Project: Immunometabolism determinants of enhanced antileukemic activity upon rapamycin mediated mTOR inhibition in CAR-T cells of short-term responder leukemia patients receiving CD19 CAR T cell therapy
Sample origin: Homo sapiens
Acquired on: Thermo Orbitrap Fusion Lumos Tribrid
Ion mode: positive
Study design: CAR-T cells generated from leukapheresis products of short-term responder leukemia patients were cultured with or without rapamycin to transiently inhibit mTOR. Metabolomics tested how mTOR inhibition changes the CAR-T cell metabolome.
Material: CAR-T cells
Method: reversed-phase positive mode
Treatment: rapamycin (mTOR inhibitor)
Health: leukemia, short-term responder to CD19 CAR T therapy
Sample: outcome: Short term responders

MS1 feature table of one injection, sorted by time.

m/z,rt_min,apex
123.0804,0.68,6.2e5
137.1325,0.68,6.2e5
128.9508,0.69,1.5e6
163.9403,0.69,8.5e5
139.9633,0.70,4.1e5
128.9507,0.73,1.5e6
123.0804,0.73,5.7e5
141.0910,0.73,4.2e5
116.9662,0.74,1.2e6
138.9860,0.74,4.8e5
140.9820,0.75,3.1e5
374.0987,0.77,1.2e6
153.1274,0.77,1.1e6
152.0473,0.77,5.2e5
102.9703,0.78,3.3e5
149.0449,0.78,3.2e5
122.0964,0.80,3.7e5
213.9227,0.81,3.9e5
116.9662,0.82,1.4e6
118.9426,0.82,1.2e6
195.1227,0.82,4.6e5
107.9504,0.82,4.2e5
375.0955,0.82,3.2e5
389.1117,0.83,4.8e5
136.9532,0.83,3.2e5
125.9862,0.84,1.0e6
269.2486,0.84,5.5e5
132.9981,0.85,6.1e5
144.9611,0.85,4.1e5
139.0754,0.85,3.7e5
105.0033,0.86,1.6e6
122.0964,0.87,3.2e5
135.9454,0.88,2.0e6
163.9403,0.88,1.7e6
245.2296,0.88,8.7e5
100.0243,0.88,7.0e5
137.1325,0.88,6.7e5
224.0634,0.88,4.9e5
107.0008,0.88,4.5e5
225.0607,0.88,3.6e5
227.2191,0.88,3.2e5
140.9821,0.88,2.8e5
373.0805,0.89,4.4e5
146.0299,0.91,7.0e5
114.9876,0.91,4.3e5
133.9990,0.91,3.5e5
156.0142,0.92,1.5e6
100.0243,0.92,9.4e5
152.0360,0.92,9.1e5
218.9838,0.92,7.7e5
123.0403,0.92,3.4e5
111.0095,0.93,2.0e6
125.9863,0.93,1.9e6
118.0862,0.93,1.1e6
102.9703,0.93,8.8e5
241.9997,0.93,6.6e5
143.9968,0.93,5.6e5
223.9890,0.93,5.0e5
263.9470,0.93,3.5e5
216.9507,0.93,2.8e5
131.1179,0.94,4.7e5
249.9258,0.94,3.1e5
308.2182,0.95,6.4e5
318.9376,0.96,5.9e5
386.9248,0.96,4.5e5
268.9607,0.96,2.9e5
140.0682,0.97,1.1e6
253.9096,0.97,7.1e5
794.8482,0.97,5.3e5
147.1128,0.97,4.8e5
454.9122,0.97,3.8e5
220.9348,0.98,8.1e5
356.9089,0.98,7.7e5
896.3306,0.98,5.4e5
304.8946,0.98,4.4e5
206.9546,0.98,3.9e5
816.8437,0.99,2.1e6
691.8661,0.99,1.5e6
725.8599,0.99,1.4e6
288.9219,0.99,1.3e6
589.8852,0.99,1.1e6
424.8963,0.99,9.6e5
696.8456,0.99,8.3e5
764.8329,0.99,7.9e5
832.8204,0.99,7.4e5
1005.7969,0.99,6.6e5
560.8707,0.99,6.1e5
930.3228,0.99,5.8e5
156.9484,0.99,5.7e5
862.3354,0.99,5.5e5
726.3613,0.99,5.4e5
760.3545,0.99,5.2e5
1107.7748,0.99,4.7e5
216.9227,0.99,3.7e5
555.8915,0.99,3.7e5
1066.7970,0.99,3.5e5
952.8180,1.00,1.5e6
657.8727,1.00,1.4e6
759.8537,1.00,1.4e6
861.8343,1.00,1.3e6
